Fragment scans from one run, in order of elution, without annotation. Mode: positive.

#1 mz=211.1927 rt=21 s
# Product m/z	Abundance
77.0363	0.09
79.0518	0.04
88.1092	0.57
91.0516	0.09
98.9805	0.09
103.0503	0.04
105.0655	0.08
121.0593	0.09
135.0744	0.06
150.0604	0.07
151.0684	1.00
165.0834	0.73
169.0973	0.03
193.0775	0.79

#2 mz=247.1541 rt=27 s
# Product m/z	Abundance
55.0212	0.38
59.0525	0.33
109.0991	0.13
113.0611	1.00
121.0015	0.19
131.0792	0.15
133.0656	0.17
139.0768	0.17
198.1212	0.14
203.0013	0.11
212.1344	0.13
212.1641	0.16
230.1489	0.12
247.1521	0.87

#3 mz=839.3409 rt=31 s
# Product m/z	Abundance
425.1360	0.33
453.1670	1.00
839.3394	0.14

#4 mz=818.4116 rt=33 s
# Product m/z	Abundance
105.0706	0.02
119.0860	0.11
135.0810	0.03
267.1237	0.02
281.1387	0.06
295.1183	0.02
387.1805	0.28
397.2002	0.02
404.2069	0.16
415.2119	1.00
432.2389	0.47
818.4117	0.23

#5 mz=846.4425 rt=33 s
# Product m/z	Abundance
119.0857	0.15
135.0807	0.07
147.0655	0.01
281.1386	0.14
295.1180	0.05
397.2015	0.05
413.8936	0.02
415.2102	1.00
432.2365	0.49
846.4382	0.18

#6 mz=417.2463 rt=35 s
# Product m/z	Abundance
91.0547	0.03
107.0866	0.03
117.0715	0.02
119.0861	1.00
120.0898	0.69
121.0931	0.18
133.0656	0.02
135.0820	0.08
136.0852	0.05
137.0856	0.03
282.1415	0.02
283.1465	0.03
297.1218	0.03
399.2034	0.02

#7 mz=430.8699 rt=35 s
# Product m/z	Abundance
105.0708	0.04
119.0849	0.08
129.0546	0.02
133.0642	0.99
135.0803	0.03
151.0769	0.05
279.1220	0.27
281.1451	0.02
297.1324	1.00
397.2032	0.02
413.1993	0.03
413.2409	0.11
414.1969	0.05
415.2151	0.23

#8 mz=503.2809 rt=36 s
# Product m/z	Abundance
88.0762	0.01
88.1137	1.00
89.1166	0.24
119.0846	0.01
415.2107	0.01
416.2156	0.02

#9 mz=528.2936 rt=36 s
# Product m/z	Abundance
114.0930	0.05
119.0862	0.37
133.0845	0.07
135.0787	0.08
248.0298	0.05
260.0071	0.10
281.1393	0.11
327.2023	0.17
334.0572	0.06
415.2123	1.00
468.1380	0.28
493.3733	0.09
511.3865	0.17
528.2903	0.59

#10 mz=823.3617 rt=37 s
# Product m/z	Abundance
409.1620	0.21
437.1943	1.00
823.3702	0.28

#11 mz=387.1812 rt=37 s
# Product m/z	Abundance
69.0359	0.01
105.0711	0.40
119.0487	0.02
121.0649	0.06
129.0562	0.01
147.0640	0.01
175.0151	0.17
227.0459	0.02
231.0789	0.03
267.1227	0.03
275.0686	0.05
281.1016	0.02
331.1297	0.43
387.1851	1.00

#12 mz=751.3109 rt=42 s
# Product m/z	Abundance
337.1042	0.18
437.1921	1.00
751.3091	0.13

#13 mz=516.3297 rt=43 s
# Product m/z	Abundance
60.0837	0.01
88.1121	0.01
100.1136	0.02
101.1086	0.11
102.1289	0.50
119.0857	0.03
135.0814	0.02
281.1403	0.01
415.2116	0.05
416.2144	0.01
417.2154	0.03
456.1598	0.01
516.3276	1.00

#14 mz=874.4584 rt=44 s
# Product m/z	Abundance
119.0862	0.06
281.1388	0.02
397.2010	0.01
415.2122	0.49
432.2395	0.02
443.2062	0.19
459.1741	0.03
460.1826	0.01
460.2692	1.00

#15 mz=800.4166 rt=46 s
# Product m/z	Abundance
119.0863	0.11
135.0806	0.02
281.1380	0.05
295.1194	0.01
313.1199	0.15
351.2063	0.01
369.1830	0.66
386.2091	0.29
397.2006	0.02
415.2115	1.00
432.2385	0.22
783.4099	0.02
800.4092	0.21

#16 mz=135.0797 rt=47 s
# Product m/z	Abundance
51.0245	0.02
63.0233	0.02
65.0413	0.30
77.0398	0.08
79.0593	0.09
91.0549	1.00
92.0622	0.01
103.0550	0.04
105.0718	0.20
107.0872	0.67
135.0816	0.46

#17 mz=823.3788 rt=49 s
# Product m/z	Abundance
407.1853	0.03
408.1859	0.03
409.1680	0.33
437.1929	1.00
438.1948	0.06
439.2012	0.03
453.1705	0.01
455.1688	0.02
823.3759	0.51

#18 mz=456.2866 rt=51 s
# Product m/z	Abundance
59.0635	0.29
60.0653	0.06
88.1134	1.00
119.0887	0.07
156.1387	0.13
263.1227	0.05
279.2293	0.09
375.3246	0.10
385.3081	0.20
397.1950	0.07
403.3229	0.46
421.3349	0.62
439.3458	0.37
454.7108	0.06

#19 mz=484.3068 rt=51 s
# Product m/z	Abundance
88.1138	0.34
100.1133	0.02
273.2523	0.02
317.2506	0.01
331.2561	0.02
353.3159	0.01
389.3418	0.02
395.3468	0.02
403.3594	0.08
413.3428	0.07
431.3516	0.14
449.3577	0.12
467.3658	0.10
484.3048	1.00

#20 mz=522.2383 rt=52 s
# Product m/z	Abundance
260.9923	0.06
337.0231	0.10
393.0850	0.38
437.1947	0.04
449.1482	1.00
460.1834	0.01
466.1707	0.01
505.2150	0.10
522.2392	0.18

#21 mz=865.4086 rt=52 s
# Product m/z	Abundance
415.2091	0.01
416.2162	0.02
433.1728	0.04
434.1792	0.03
437.1904	0.56
450.1463	0.01
450.2088	0.02
451.1536	0.06
451.2088	1.00
453.1699	0.09
865.4077	0.36

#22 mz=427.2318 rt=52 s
# Product m/z	Abundance
59.0643	0.19
59.0857	0.02
100.1112	0.01
119.0870	0.19
139.0731	0.01
159.0857	0.02
410.3196	0.06
427.2296	1.00

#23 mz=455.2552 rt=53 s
# Product m/z	Abundance
59.0637	0.22
119.0871	0.03
120.0909	0.01
167.0760	0.01
304.1595	0.01
395.2235	0.01
420.3336	0.01
438.2388	0.08
453.7133	0.01
455.2531	1.00

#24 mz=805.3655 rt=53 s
# Product m/z	Abundance
304.3071	0.01
391.1906	0.35
407.1834	0.03
419.1783	0.01
421.2186	0.11
435.1685	0.01
437.1929	1.00

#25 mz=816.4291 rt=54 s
# Product m/z	Abundance
119.0859	0.10
133.0651	0.11
135.0822	0.03
235.1325	0.03
251.1288	0.46
281.1407	0.05
385.2035	0.31
402.2266	0.24
415.2112	1.00
420.1817	0.03
432.2380	0.31
439.2433	0.04
474.2836	0.04
816.4242	0.27

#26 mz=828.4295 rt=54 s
# Product m/z	Abundance
119.0865	0.16
135.0808	0.03
199.1109	0.02
263.1284	0.20
281.1420	0.02
397.2010	1.00
414.2265	0.95
415.2119	0.33
432.2357	0.15
437.1978	0.05
438.1936	0.02
444.2506	0.02
460.2722	0.06
828.4379	0.29

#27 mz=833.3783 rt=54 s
# Product m/z	Abundance
419.1838	1.00
419.2759	0.02
421.2215	0.02
435.1605	0.02
435.1870	0.02
437.1917	0.37
773.2787	0.01
773.4106	0.02
833.3874	0.30

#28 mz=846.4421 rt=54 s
# Product m/z	Abundance
119.0868	0.09
135.0813	0.02
281.1399	0.08
295.1187	0.01
397.2039	0.01
415.2113	1.00
432.2384	0.28
846.4388	0.16

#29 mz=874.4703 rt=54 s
# Product m/z	Abundance
119.0863	0.07
281.1385	0.06
309.1677	0.05
397.2005	0.03
415.2094	0.54
425.2308	0.04
437.1974	0.06
438.2043	0.03
439.2512	0.03
443.2294	0.03
460.2217	0.04
460.2698	1.00
490.3613	0.03
874.4772	0.09

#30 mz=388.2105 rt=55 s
# Product m/z	Abundance
133.0916	0.04
157.1003	0.07
159.1139	0.07
163.0753	0.09
175.0169	0.09
185.1323	0.09
203.1436	0.07
221.1522	0.07
315.1391	0.25
343.1561	0.12
371.1981	0.48
371.2312	0.06
371.3155	0.06
388.2136	1.00

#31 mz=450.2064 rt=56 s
# Product m/z	Abundance
119.0860	0.39
135.0803	0.05
299.1019	0.03
337.0212	0.05
338.0286	0.04
349.0949	0.13
393.0859	0.04
394.0907	0.18
397.3168	0.03
405.1577	0.10
414.3414	0.02
433.1762	1.00
433.2658	0.02
450.2122	0.43

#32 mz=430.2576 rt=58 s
# Product m/z	Abundance
88.1132	0.43
105.0688	0.02
119.0836	0.05
133.0639	0.67
133.1038	0.03
134.1009	0.03
149.0967	0.02
251.1273	0.54
279.1229	0.09
385.1991	0.11
395.1924	0.06
413.1873	0.09
413.2086	0.03
430.2587	1.00

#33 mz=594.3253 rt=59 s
# Product m/z	Abundance
88.1130	0.09
119.0869	0.07
225.0980	0.02
281.1527	0.06
411.1044	0.03
467.1559	0.13
493.1786	0.02
512.4374	0.03
534.1900	0.02
534.3417	0.03
538.2755	0.10
559.2732	0.03
577.2787	0.35
594.3253	1.00

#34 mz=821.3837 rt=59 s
# Product m/z	Abundance
407.1825	1.00
437.1936	0.92
451.2156	0.01
452.2165	0.01
453.1746	0.05
479.2366	0.09
509.2485	0.03
523.2661	0.01
759.3579	0.01
761.2642	0.01
821.3806	0.45

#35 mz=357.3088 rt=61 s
# Product m/z	Abundance
59.0624	0.78
88.1126	0.21
89.1152	0.19
171.0769	0.12
214.9599	0.09
227.0463	0.30
228.0500	0.42
269.0730	0.15
274.1193	0.10
283.1138	0.13
284.1137	0.45
339.0942	0.12
339.2444	0.09
340.1754	1.00

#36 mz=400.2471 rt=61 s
# Product m/z	Abundance
88.0753	0.02
88.1134	1.00
119.0854	0.03
133.0649	0.08
159.1131	0.02
169.0991	0.01
187.1114	0.04
233.1146	0.11
299.1668	0.01
337.1789	0.03
344.1302	0.01
382.3028	0.01
383.1888	0.04
400.2484	0.34

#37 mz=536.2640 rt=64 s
# Product m/z	Abundance
105.0701	0.12
133.0638	0.14
223.1683	0.12
279.1192	0.11
281.0465	0.10
337.0232	0.24
393.0860	0.31
399.1808	0.21
449.1519	0.61
483.3851	0.13
501.3903	0.49
519.2302	1.00
519.4059	0.21
536.2576	0.58

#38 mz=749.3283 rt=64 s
# Product m/z	Abundance
335.1252	0.15
437.1941	1.00
687.3547	0.01
687.3843	0.01
749.3307	0.13

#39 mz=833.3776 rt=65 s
# Product m/z	Abundance
419.1827	0.18
437.1934	1.00

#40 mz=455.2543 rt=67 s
# Product m/z	Abundance
59.0625	0.52
119.0866	0.02
314.2420	0.02
335.1460	0.04
337.2009	0.02
391.3412	0.01
397.2046	0.01
401.3456	0.01
410.2733	0.01
419.3599	0.01
455.2536	1.00

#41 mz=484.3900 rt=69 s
# Product m/z	Abundance
88.1127	0.60
133.0854	0.05
279.2362	0.06
291.2275	0.07
327.2013	0.13
337.2371	0.05
389.3400	0.10
403.3527	0.34
413.3383	0.28
421.3682	0.19
431.3490	0.51
449.3665	0.46
467.3709	1.00
484.3854	0.90

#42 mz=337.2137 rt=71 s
# Product m/z	Abundance
59.0637	0.76
133.0645	0.25
152.0440	0.11
157.1040	0.09
159.1156	0.35
187.1098	0.22
214.1890	0.07
216.9511	0.12
236.1367	0.12
254.1098	0.07
254.1548	0.18
279.0937	0.29
319.1973	0.06
337.2113	1.00

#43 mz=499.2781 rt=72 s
# Product m/z	Abundance
59.0623	0.17
101.1084	0.08
102.1273	0.04
103.0906	0.14
119.0907	0.04
133.0920	0.14
177.1098	0.04
223.1053	0.06
327.2039	0.05
328.2081	0.31
373.9711	0.31
439.1343	0.08
439.2807	0.06
499.2823	1.00

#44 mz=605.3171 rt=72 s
# Product m/z	Abundance
59.0623	0.09
59.0707	0.02
208.1082	0.01
209.0806	0.01
209.1755	0.02
247.1719	0.01
263.1720	0.02
503.8126	0.02
545.3150	0.08
547.3406	0.11
561.2796	0.03
569.4126	0.02
574.3201	0.04
605.3193	1.00

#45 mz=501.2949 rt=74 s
# Product m/z	Abundance
59.0625	0.21
87.0957	0.01
119.0877	0.03
405.2956	0.01
415.2101	0.02
416.2159	0.03
419.1914	0.02
433.1171	0.04
456.2397	0.03
458.2476	0.02
465.3738	0.01
483.3764	0.02
499.7024	0.01
501.2969	1.00

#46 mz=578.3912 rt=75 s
# Product m/z	Abundance
104.1068	0.02
184.0730	0.13
451.1635	0.03
502.3295	0.06
520.3384	1.00
533.2461	0.01
561.2716	0.02
578.3924	0.14

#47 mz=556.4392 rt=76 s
# Product m/z	Abundance
102.1270	0.05
133.0852	0.06
371.2265	0.17
379.2921	0.06
391.3466	0.07
391.3633	0.09
407.3189	0.05
457.2500	0.07
467.3904	0.19
485.4018	0.09
503.4090	0.32
521.4178	1.00
539.4296	0.63
556.4410	0.87

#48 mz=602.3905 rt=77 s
# Product m/z	Abundance
104.1088	0.03
184.0738	0.11
479.1886	0.01
483.2493	0.01
526.3332	0.06
542.3220	0.02
544.3391	1.00
602.3934	0.14

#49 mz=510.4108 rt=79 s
# Product m/z	Abundance
184.0726	0.09
211.1985	0.10
327.1934	0.10
331.2550	0.12
343.2515	0.08
363.2563	0.13
379.2861	0.15
415.3437	0.12
429.3744	0.09
433.3691	0.11
439.3621	0.18
457.3704	0.52
475.3806	0.81
493.3884	1.00

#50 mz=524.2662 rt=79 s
# Product m/z	Abundance
104.1113	0.02
321.0705	0.02
339.2896	0.04
361.2732	0.02
383.2574	0.02
401.2558	0.04
463.2138	0.15
479.2083	0.06
481.2327	0.45
481.2581	0.04
489.3966	0.03
506.3338	0.04
507.2348	0.05
524.2719	1.00

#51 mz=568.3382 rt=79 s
# Product m/z	Abundance
86.0981	0.01
104.1076	0.03
124.9992	0.01
146.9819	0.01
184.0728	0.12
258.1063	0.01
363.2942	0.01
385.2740	0.02
483.2488	0.01
508.2585	0.01
509.2562	0.10
550.3250	0.06
566.5377	0.01
568.3356	1.00

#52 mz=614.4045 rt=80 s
# Product m/z	Abundance
88.1132	0.13
89.0616	0.01
113.1006	0.01
143.1607	0.01
203.0036	0.01
279.2240	0.02
511.2238	0.01
527.2931	0.03
542.3071	0.01
554.3138	0.02
555.1656	0.04
561.4896	0.05
579.4927	0.01
614.4066	1.00

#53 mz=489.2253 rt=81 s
# Product m/z	Abundance
59.0629	0.22
105.0723	0.04
107.0893	0.01
119.0853	0.03
120.0909	0.02
133.0642	0.02
250.1227	0.03
281.1436	0.05
416.2134	0.14
431.1669	0.02
431.1895	0.04
433.1314	0.03
472.2802	0.15
489.2266	1.00

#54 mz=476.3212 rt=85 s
# Product m/z	Abundance
74.0979	0.37
88.1143	0.01
223.0549	0.02
243.0208	0.02
319.0459	0.02
375.1086	0.05
393.2336	0.02
403.2383	0.02
417.2208	0.01
431.1748	1.00
435.1162	0.06
459.2800	0.02
459.2989	0.02
476.3214	0.72

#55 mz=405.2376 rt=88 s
# Product m/z	Abundance
129.0180	0.46
130.0216	0.18
131.0227	0.22
139.0019	0.25
157.0133	0.16
185.0798	0.35
186.0836	0.31
187.0855	0.31
260.1562	0.15
261.1589	0.24
275.1048	0.18
331.1668	0.51
363.2253	0.29
405.2363	1.00

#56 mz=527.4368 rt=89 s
# Product m/z	Abundance
59.0631	0.18
104.1068	0.11
113.0936	0.13
125.1046	0.10
184.0712	0.11
219.1781	0.15
324.0778	0.04
425.2212	0.05
467.1924	0.04
484.2684	0.06
502.3409	0.03
510.3189	0.15
510.3882	0.04
527.4393	1.00

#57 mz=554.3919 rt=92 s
# Product m/z	Abundance
104.1075	0.03
184.0727	0.14
478.3292	0.08
496.3395	1.00
554.3918	0.12

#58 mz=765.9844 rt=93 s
# Product m/z	Abundance
104.1079	0.02
313.2763	0.01
459.2467	0.24
460.2551	0.02
516.7078	0.01
518.3195	1.00
519.3149	0.02
519.3364	0.01
765.9878	0.18

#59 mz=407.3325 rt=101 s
# Product m/z	Abundance
89.0609	0.11
133.0820	0.27
150.0446	0.11
155.0123	0.11
221.1235	0.10
239.1519	1.00
294.1879	0.04
319.1905	0.21
321.2122	0.04
324.1978	0.17
325.1540	0.08
349.2602	0.26
361.2645	0.09
389.3045	0.09

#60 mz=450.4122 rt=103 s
# Product m/z	Abundance
59.0647	0.06
88.1142	0.68
122.1007	0.04
223.0501	0.04
377.0922	0.05
390.1571	0.07
397.3070	0.09
415.3287	0.09
432.3368	0.05
433.1569	0.95
433.1897	0.04
433.2491	0.05
433.3234	0.05
450.4162	1.00

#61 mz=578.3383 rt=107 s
# Product m/z	Abundance
88.1135	0.20
119.0832	0.05
184.0749	0.04
279.1233	0.04
309.1337	0.04
433.1530	0.04
435.1637	0.07
457.2025	0.10
457.2276	0.04
520.3329	0.04
533.2703	0.05
543.4011	0.09
560.4807	0.10
578.3304	1.00

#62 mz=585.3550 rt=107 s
# Product m/z	Abundance
59.0628	0.15
113.0950	0.04
171.1484	0.10
251.2048	0.03
303.2297	0.02
361.2339	0.23
392.3669	0.02
473.2605	0.05
532.4314	0.03
549.4602	0.02
550.4425	0.06
567.3970	0.02
568.4484	0.06
585.3557	1.00

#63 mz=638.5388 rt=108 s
# Product m/z	Abundance
184.0733	0.17
279.2288	0.02
358.1677	0.02
389.3425	0.02
539.4372	0.03
551.3526	0.02
557.4523	0.08
575.4677	0.16
578.3757	0.02
580.3873	0.02
593.4800	0.07
603.4948	0.02
621.3763	0.02
638.5301	1.00

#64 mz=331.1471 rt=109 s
# Product m/z	Abundance
92.0566	0.03
98.9870	0.03
149.0251	0.04
150.0260	0.03
205.0991	0.07
219.1190	0.03
220.1234	0.68
223.1485	0.05
235.1483	1.00
237.1626	0.05
281.1084	0.04
313.1327	0.10
314.1500	0.07
331.1465	0.22

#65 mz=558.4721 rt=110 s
# Product m/z	Abundance
127.1118	0.09
189.1640	0.07
207.1739	0.11
225.1849	0.08
245.2285	0.12
263.2363	0.18
281.2477	1.00
299.2573	0.23
317.2682	0.60
417.3007	0.17
505.4212	0.17
523.4332	0.56
541.4462	0.38
558.4657	0.53

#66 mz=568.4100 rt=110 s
# Product m/z	Abundance
104.1079	0.02
184.0730	0.17
492.3446	0.06
509.2622	0.01
510.3548	1.00
568.4043	0.16

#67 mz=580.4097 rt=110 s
# Product m/z	Abundance
104.1059	0.02
184.0722	0.11
440.2524	0.01
465.1941	0.01
504.3441	0.05
522.3545	1.00
563.2768	0.01
580.4038	0.24

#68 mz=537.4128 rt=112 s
# Product m/z	Abundance
184.0681	0.06
228.9960	0.09
339.2504	0.06
435.1710	0.09
436.1689	0.20
473.2727	0.07
477.1855	0.51
477.2069	0.08
492.2393	0.09
502.3777	0.09
502.4029	0.06
519.3987	0.07
520.4091	0.23
537.4082	1.00

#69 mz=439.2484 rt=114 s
# Product m/z	Abundance
119.0876	0.01
133.0647	0.02
135.0802	0.03
157.1002	0.01
161.1325	0.01
207.1014	0.04
263.1272	0.03
267.2888	0.02
305.1753	0.02
318.1772	0.01
319.1946	1.00
379.2194	0.13
422.3470	0.01
439.2448	0.34

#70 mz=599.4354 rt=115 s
# Product m/z	Abundance
59.0637	0.04
179.1061	0.03
219.1725	0.14
319.1944	1.00
325.2080	0.03
346.1731	0.04
470.2352	0.10
510.3642	0.03
512.3646	0.11
526.2835	0.06
531.2639	0.04
539.2466	0.03
539.3597	0.03
581.3665	0.04

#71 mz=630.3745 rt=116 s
# Product m/z	Abundance
100.1130	0.05
119.0844	0.10
133.0622	0.03
171.1147	0.02
263.1285	0.05
281.2516	0.02
397.2039	0.04
479.2464	0.02
527.2087	0.02
531.2730	0.27
532.3354	0.12
613.3288	0.02
613.5015	0.05
630.3729	1.00

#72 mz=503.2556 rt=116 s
# Product m/z	Abundance
83.0511	0.03
129.0690	0.02
133.0650	0.02
171.1155	0.06
175.0182	0.04
183.0409	0.02
227.0432	0.07
257.0568	0.09
283.1101	0.05
313.1188	0.36
369.1799	0.05
444.2551	0.05
447.1937	0.61
503.2554	1.00

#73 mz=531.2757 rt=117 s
# Product m/z	Abundance
117.0743	0.02
119.0858	0.49
133.0654	0.09
157.1021	0.01
235.1486	0.03
263.1308	0.07
307.1147	0.04
397.2016	0.06
411.1798	0.07
472.2889	0.05
529.6849	0.01
531.2724	1.00

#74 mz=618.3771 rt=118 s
# Product m/z	Abundance
88.1133	0.23
119.0860	0.01
474.2657	0.01
531.2816	0.01
533.3389	0.03
600.4688	0.01
616.4156	0.01
618.3783	1.00

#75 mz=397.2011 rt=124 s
# Product m/z	Abundance
91.0590	0.02
111.0417	0.02
117.0716	0.02
119.0865	0.80
129.0518	0.02
133.0621	0.05
135.0806	0.07
156.0900	0.02
157.1038	0.03
173.0979	0.04
199.1168	0.02
253.1299	0.02
263.1251	0.28
397.2003	1.00

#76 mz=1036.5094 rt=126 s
# Product m/z	Abundance
119.0859	0.04
133.0659	0.01
263.1281	0.02
307.1186	0.02
397.2002	0.06
411.1800	0.03
489.2187	0.01
531.2747	1.00
548.3016	0.41
1036.5110	0.26

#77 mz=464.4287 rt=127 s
# Product m/z	Abundance
88.1126	0.53
171.1374	0.63
280.1194	0.06
292.2984	0.57
310.3105	0.43
390.2666	0.08
401.3412	0.21
411.3220	0.13
429.3210	0.07
429.3395	0.12
446.3058	0.42
447.3217	0.07
447.3437	0.12
464.4287	1.00

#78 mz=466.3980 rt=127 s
# Product m/z	Abundance
95.0892	0.04
133.0845	0.05
239.1502	0.21
279.2315	0.25
346.2195	0.06
385.3476	0.18
389.3376	0.17
395.3294	0.06
403.3550	0.89
413.3405	0.61
421.3407	0.04
421.3591	0.05
431.3535	1.00
449.3665	0.46

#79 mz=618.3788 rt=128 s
# Product m/z	Abundance
88.1135	0.59
119.0851	0.01
531.2729	0.04
616.4050	0.02
618.3765	1.00

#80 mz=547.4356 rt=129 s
# Product m/z	Abundance
59.0635	0.34
146.9814	0.24
147.9842	0.03
341.3028	0.10
342.3087	0.32
397.3132	0.03
433.3253	0.06
443.3186	0.05
487.2846	0.18
488.2798	1.00
511.4203	0.03
529.4254	0.10
530.2705	0.02
531.2716	0.11

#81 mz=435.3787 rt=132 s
# Product m/z	Abundance
59.0636	0.65
103.0843	0.12
229.0022	0.29
305.2431	0.12
321.1415	0.18
347.2864	0.13
352.1978	0.34
377.1891	0.27
377.2023	0.53
389.3472	0.17
393.2049	0.13
399.3326	0.27
417.3383	0.59
435.3802	1.00

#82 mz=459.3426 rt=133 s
# Product m/z	Abundance
279.2166	0.49
298.2018	0.03
301.2162	0.04
321.2274	0.04
339.2330	0.21
339.2815	0.08
357.2840	0.02
399.1761	0.02
399.2530	0.02
399.2951	0.14
399.3260	0.10
417.3068	0.05
441.3625	0.02
459.3454	1.00

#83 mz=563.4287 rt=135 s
# Product m/z	Abundance
104.1058	0.02
283.1872	0.07
307.1946	0.01
339.2516	0.05
429.2392	0.01
459.1871	0.02
503.2602	0.02
503.3201	0.01
504.2550	0.12
507.2930	0.01
545.4201	0.05
546.4197	0.01
561.5432	0.01
563.4241	1.00

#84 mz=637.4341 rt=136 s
# Product m/z	Abundance
184.0732	0.07
185.0781	0.02
357.1974	0.01
359.2142	0.07
474.2157	0.01
506.3613	0.03
521.2581	0.01
521.2747	0.05
577.2905	0.09
577.3369	0.01
577.4103	0.05
602.4836	0.02
619.4190	0.01
637.4376	1.00

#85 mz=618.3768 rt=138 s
# Product m/z	Abundance
88.1134	0.39
119.0874	0.01
340.2575	0.01
531.2778	0.04
618.3759	1.00

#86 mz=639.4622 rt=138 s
# Product m/z	Abundance
109.0804	0.01
280.2393	0.01
361.2333	0.01
387.1892	0.01
433.1628	0.03
506.3578	0.01
524.3737	0.08
566.2425	0.02
576.4748	0.02
579.4017	0.01
583.2505	0.02
594.4789	0.03
622.3128	0.13
639.4573	1.00

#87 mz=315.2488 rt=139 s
# Product m/z	Abundance
137.1344	0.17
148.1263	0.12
150.0288	0.15
172.0778	0.12
185.1169	0.44
214.1456	0.10
214.1543	0.10
241.1826	0.26
259.1798	0.11
273.1395	0.12
279.2097	0.12
279.2258	0.31
298.2823	0.16
315.2498	1.00

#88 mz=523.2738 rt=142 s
# Product m/z	Abundance
59.0638	0.15
184.0669	0.01
184.0775	0.03
327.2259	0.02
331.1510	0.02
403.2143	0.41
455.1324	0.03
463.2174	0.02
463.2343	0.03
469.4075	0.03
487.4060	0.04
505.4262	0.16
506.3573	0.03
523.2713	1.00

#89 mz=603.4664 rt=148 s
# Product m/z	Abundance
321.2104	1.00
339.2198	0.01
603.4645	0.92

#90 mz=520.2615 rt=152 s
# Product m/z	Abundance
147.0231	0.15
279.2169	0.06
321.0346	0.30
369.2223	0.06
377.0922	1.00
433.1562	0.70
433.1877	0.12
447.1899	0.12
467.3862	0.18
503.2318	0.77
503.2604	0.07
503.3841	0.07
503.4034	0.44
503.4237	0.05

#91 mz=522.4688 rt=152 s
# Product m/z	Abundance
88.1146	0.41
104.1109	0.05
147.1158	0.01
184.0727	0.36
223.0535	0.02
335.1865	0.05
466.3389	0.02
468.3970	0.06
487.3870	0.03
504.3547	0.16
504.4142	0.08
505.4064	0.02
505.4350	0.05
522.4681	1.00

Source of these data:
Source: Homo sapiens
Method: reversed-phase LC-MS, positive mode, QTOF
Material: plasma
Clinical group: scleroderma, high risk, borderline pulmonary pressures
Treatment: peak exercise
Study: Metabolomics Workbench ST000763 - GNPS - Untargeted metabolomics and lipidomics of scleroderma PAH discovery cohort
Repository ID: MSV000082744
